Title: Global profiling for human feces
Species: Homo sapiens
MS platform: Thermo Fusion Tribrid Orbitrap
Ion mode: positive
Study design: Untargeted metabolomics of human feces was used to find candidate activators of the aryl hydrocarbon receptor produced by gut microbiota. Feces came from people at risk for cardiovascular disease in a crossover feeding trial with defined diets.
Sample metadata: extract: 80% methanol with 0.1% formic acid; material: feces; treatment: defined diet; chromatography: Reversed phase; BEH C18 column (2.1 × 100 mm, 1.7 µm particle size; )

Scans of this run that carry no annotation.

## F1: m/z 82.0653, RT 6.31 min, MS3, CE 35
{53.397,651 55.055,1000 57.401,694 72.568,707 82.066,763}

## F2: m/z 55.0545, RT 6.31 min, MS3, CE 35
{51.991,1000 52.394,890}

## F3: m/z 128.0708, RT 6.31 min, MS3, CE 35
{61.322,866 116.988,1000}

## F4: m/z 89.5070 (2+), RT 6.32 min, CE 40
{55.935,204 57.874,35 60.591,34 64.298,36 65.043,38 71.371,43 72.045,85 72.081,116 72.937,1000 76.697,37 77.999,131 86.665,35 87.004,206 99.948,86 113.964,816 144.971,38 178.274,63}

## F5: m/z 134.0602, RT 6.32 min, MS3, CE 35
{54.919,40 79.055,204 105.034,236 106.065,591 116.050,106 134.060,1000}

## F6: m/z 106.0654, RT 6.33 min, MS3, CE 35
{51.023,76 52.986,32 64.286,33 64.494,37 77.039,850 79.054,611 95.050,267 106.065,1000}

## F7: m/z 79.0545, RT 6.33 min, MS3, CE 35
{51.023,230 53.039,62 62.743,43 71.411,35 77.039,1000 79.054,393}

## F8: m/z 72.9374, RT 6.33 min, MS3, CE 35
{55.935,497 72.937,1000}

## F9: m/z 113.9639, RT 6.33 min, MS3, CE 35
{72.937,1000 98.298,148}

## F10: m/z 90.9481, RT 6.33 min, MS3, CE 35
{72.938,1000}

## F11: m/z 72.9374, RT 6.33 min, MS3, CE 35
{55.935,423 72.938,1000}

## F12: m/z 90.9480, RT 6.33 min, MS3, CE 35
{65.725,1000}

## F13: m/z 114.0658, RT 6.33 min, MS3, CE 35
{54.378,933 56.753,1000 60.112,858}

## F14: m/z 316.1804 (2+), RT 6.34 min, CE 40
{55.055,144 63.658,73 69.034,707 70.065,113 73.029,159 81.034,91 81.070,85 83.049,245 87.044,594 89.060,1000 99.044,344 111.045,137 122.066,77 133.086,206 155.071,78 178.282,273 194.179,66 202.078,75 219.939,83 361.229,71 386.604,66 525.307,75}

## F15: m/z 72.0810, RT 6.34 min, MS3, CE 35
{55.055,237 56.050,220 57.058,283 70.066,164 72.081,1000}

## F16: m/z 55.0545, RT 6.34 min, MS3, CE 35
{52.837,928 53.336,1000}

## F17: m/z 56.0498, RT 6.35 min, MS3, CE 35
{55.380,852 56.050,1000}

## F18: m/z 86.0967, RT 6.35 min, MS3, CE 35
{53.086,774 55.793,848 72.608,870 84.507,804 86.097,1000}

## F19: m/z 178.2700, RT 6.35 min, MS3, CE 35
{83.183,657 124.737,806 148.184,1000}

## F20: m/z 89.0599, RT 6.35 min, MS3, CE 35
{52.003,868 54.710,951 57.551,796 59.175,971 59.888,1000 62.939,855 63.483,805 63.775,863 65.846,930 65.906,800 66.869,689 67.796,788 77.904,751 80.209,932 82.824,812 85.474,748 85.564,750}

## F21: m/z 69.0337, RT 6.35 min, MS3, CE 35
{55.595,877 58.220,1000}

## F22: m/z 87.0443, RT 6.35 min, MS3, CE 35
{63.361,1000 84.072,928}

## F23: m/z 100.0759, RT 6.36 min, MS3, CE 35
{55.054,86 56.050,418 59.155,80 100.076,1000}

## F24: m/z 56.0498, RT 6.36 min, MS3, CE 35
{56.050,1000}

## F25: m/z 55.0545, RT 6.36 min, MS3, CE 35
{50.226,879 51.272,1000 51.646,937}

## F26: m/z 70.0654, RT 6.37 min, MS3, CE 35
{70.065,1000}

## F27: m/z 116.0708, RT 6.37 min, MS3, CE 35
{50.798,752 51.188,705 52.567,791 53.397,695 53.968,733 55.190,730 55.409,703 55.902,675 59.044,863 62.058,616 62.338,801 62.345,876 62.905,859 72.912,637 74.439,806 79.459,690 91.511,739 94.674,720 106.165,827 109.407,1000 110.189,824 112.520,835}

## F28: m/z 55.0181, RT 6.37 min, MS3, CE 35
{51.464,1000}

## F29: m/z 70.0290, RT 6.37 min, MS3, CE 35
{62.235,640 70.029,1000}

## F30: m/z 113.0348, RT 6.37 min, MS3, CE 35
{51.271,821 52.538,794 55.850,809 55.945,922 57.880,806 58.834,792 59.541,807 68.054,679 70.071,726 74.139,882 78.597,808 80.770,779 83.205,949 85.714,763 87.508,1000 87.806,812 90.827,779 97.218,823 103.977,748 104.989,799 110.731,796 113.034,723}

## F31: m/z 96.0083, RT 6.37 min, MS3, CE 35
{63.659,942 96.009,1000}

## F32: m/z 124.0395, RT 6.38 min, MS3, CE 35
{52.992,55 53.349,49 78.034,292 80.050,529 91.075,56 96.045,111 124.039,1000}

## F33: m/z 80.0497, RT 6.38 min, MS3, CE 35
{51.172,21 53.039,174 69.113,26 80.050,1000}

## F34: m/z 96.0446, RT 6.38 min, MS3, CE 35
{68.050,131 78.034,167 89.840,46 96.045,1000}

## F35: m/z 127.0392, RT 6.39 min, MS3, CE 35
{53.039,99 59.479,39 85.814,45 109.029,96 127.039,1000}

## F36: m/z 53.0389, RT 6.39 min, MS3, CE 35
{51.000,461 51.023,1000}

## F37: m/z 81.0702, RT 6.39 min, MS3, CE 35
{53.039,1000 79.055,387 79.342,323 81.070,492}

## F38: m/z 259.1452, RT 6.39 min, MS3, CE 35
{54.823,236 58.608,245 144.684,261 148.181,635 178.285,1000 205.926,273}

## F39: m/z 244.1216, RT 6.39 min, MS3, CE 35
{51.352,802 60.323,778 94.218,796 148.180,877 178.272,1000 220.405,890}

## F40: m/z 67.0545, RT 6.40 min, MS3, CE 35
{65.122,698 67.055,1000}

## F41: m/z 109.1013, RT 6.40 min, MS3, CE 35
{51.949,838 57.115,880 76.922,875 96.693,1000}

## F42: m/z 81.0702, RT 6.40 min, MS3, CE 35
{52.080,534 52.244,513 53.424,424 54.044,467 55.196,474 56.737,566 58.280,478 64.253,651 64.959,564 66.663,484 67.863,528 68.942,521 71.136,512 71.545,444 72.875,478 77.711,687 81.070,1000}

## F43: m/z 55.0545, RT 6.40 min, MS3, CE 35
{51.023,1000 51.030,756 52.084,914 52.512,982}

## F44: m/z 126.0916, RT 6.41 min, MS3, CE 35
{50.452,125 53.942,133 55.054,1000 83.477,140 89.085,138}

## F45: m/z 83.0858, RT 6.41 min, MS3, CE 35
{52.573,261 55.055,1000}

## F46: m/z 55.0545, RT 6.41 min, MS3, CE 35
{51.627,1000 51.703,910}

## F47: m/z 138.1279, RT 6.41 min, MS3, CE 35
{63.779,1000 71.900,895}

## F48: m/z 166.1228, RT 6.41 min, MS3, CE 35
{57.332,1000 67.498,859 78.665,966 80.661,804}

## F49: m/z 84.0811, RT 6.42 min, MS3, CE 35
{55.055,67 56.050,388 64.023,23 82.066,66 84.081,1000}

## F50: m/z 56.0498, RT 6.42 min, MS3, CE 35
{53.820,1000}

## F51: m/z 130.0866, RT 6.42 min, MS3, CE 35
{59.079,932 87.161,1000}

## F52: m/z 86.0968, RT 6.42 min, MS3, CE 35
{59.433,189 64.817,175 68.412,214 69.070,232 86.097,1000}

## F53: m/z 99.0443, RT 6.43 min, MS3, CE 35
{50.577,744 53.215,677 54.623,1000 57.566,664 57.895,650 59.303,694 63.521,833 64.121,751 66.909,874 67.481,773 67.724,815 69.021,775 72.621,735 78.518,741 78.607,758 80.929,837 90.749,800 92.449,752 93.564,699 96.087,791 97.129,856}

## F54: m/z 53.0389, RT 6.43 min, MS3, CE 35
{50.155,1000 50.355,874}

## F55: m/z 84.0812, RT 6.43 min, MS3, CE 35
{53.625,876 54.230,803 54.236,982 55.317,743 56.049,712 56.286,674 56.512,688 60.310,706 63.181,834 63.752,801 65.211,670 67.909,856 68.197,810 69.041,735 71.060,701 71.100,746 71.494,788 73.029,1000 73.745,821 74.005,785 79.417,801 81.985,815}

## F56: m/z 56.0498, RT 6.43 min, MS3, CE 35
{50.079,961 52.439,1000 52.761,889 53.883,918}

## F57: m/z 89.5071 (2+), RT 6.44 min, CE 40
{55.934,220 72.045,92 72.081,130 72.937,1000 77.999,146 87.004,181 99.948,129 100.871,41 113.964,888 178.285,83}

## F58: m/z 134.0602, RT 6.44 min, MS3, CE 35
{75.285,52 79.055,227 88.995,54 105.034,256 106.065,581 106.080,80 116.050,156 134.060,1000}

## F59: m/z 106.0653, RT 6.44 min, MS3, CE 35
{51.023,73 55.066,38 77.039,857 79.054,638 95.050,234 106.065,1000}

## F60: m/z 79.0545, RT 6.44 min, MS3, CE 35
{50.703,39 51.023,261 53.039,57 77.039,1000 79.054,406}

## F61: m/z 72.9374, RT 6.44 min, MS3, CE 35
{55.935,519 72.938,1000}

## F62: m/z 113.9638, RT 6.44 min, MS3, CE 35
{72.937,1000 112.178,158}

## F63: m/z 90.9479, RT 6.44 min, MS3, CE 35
{66.379,407 72.937,1000 86.365,397 87.743,408}
